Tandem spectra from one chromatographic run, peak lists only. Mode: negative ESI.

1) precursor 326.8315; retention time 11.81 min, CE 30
  102.948[100]
  136.909[90]

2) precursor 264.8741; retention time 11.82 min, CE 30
  152.894[100]
  254.981[16]

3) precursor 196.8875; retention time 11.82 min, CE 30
  152.895[100]

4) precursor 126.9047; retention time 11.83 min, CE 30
  126.905[100]

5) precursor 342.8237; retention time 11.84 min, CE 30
  152.895[100]
  208.840[39]

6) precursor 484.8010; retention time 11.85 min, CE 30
  146.938[100]
  184.973[57]
  244.387[63]

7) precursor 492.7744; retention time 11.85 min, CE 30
  190.872[100]

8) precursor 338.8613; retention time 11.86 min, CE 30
  130.888[100]

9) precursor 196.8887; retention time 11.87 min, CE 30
  152.895[100]

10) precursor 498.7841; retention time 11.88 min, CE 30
  146.938[100]

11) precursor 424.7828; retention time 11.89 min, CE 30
  206.851[100]
  218.814[44]
  224.860[39]
  250.841[37]

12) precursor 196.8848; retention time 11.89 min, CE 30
  152.892[100]

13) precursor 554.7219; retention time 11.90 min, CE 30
  233.364[100]

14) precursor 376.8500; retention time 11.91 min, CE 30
  146.938[100]

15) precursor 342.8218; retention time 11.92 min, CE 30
  152.895[100]
  208.838[84]

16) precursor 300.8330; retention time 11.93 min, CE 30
  166.846[100]

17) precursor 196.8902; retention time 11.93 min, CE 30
  152.894[100]

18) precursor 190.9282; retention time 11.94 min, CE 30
  100.933[47]
  102.948[100]

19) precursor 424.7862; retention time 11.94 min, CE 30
  206.854[100]

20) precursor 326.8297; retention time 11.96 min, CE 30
  136.910[100]

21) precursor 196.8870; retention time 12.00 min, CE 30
  152.894[100]

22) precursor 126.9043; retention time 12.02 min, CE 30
  126.905[100]

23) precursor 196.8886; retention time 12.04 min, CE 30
  152.896[100]

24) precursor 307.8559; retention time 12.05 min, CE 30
  129.881[100]
  173.870[82]

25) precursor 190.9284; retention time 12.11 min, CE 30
  100.932[61]
  102.948[100]

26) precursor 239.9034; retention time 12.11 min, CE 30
  129.035[100]

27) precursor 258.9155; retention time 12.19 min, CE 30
  102.948[100]

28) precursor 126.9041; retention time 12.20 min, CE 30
  126.904[100]

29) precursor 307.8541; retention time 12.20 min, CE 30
  101.942[70]
  129.882[67]
  173.871[100]
  195.679[45]

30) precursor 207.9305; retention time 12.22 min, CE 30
  160.023[100]
  185.380[84]

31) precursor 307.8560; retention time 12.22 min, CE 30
  129.880[79]
  173.871[100]

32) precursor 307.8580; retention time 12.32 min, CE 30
  129.881[100]
  173.873[99]

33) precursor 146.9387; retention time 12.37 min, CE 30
  104.338[100]

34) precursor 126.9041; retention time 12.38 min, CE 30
  126.904[100]

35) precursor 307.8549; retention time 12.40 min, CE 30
  129.881[100]

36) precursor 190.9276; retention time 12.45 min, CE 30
  102.948[100]

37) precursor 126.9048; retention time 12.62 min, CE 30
  126.904[100]

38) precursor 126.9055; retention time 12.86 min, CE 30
  126.907[100]

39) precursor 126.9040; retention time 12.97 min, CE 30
  126.903[100]

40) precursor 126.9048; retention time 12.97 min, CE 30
  126.904[100]

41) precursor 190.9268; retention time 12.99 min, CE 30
  139.206[100]

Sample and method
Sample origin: Ipomoea batatas
Instrument: Shimadzu LCMS-9030
Study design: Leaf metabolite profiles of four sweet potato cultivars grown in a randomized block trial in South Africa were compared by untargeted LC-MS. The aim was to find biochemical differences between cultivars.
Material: leaves
Method: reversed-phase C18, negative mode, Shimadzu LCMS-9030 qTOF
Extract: 80% methanol
Strain: Blesbok
Data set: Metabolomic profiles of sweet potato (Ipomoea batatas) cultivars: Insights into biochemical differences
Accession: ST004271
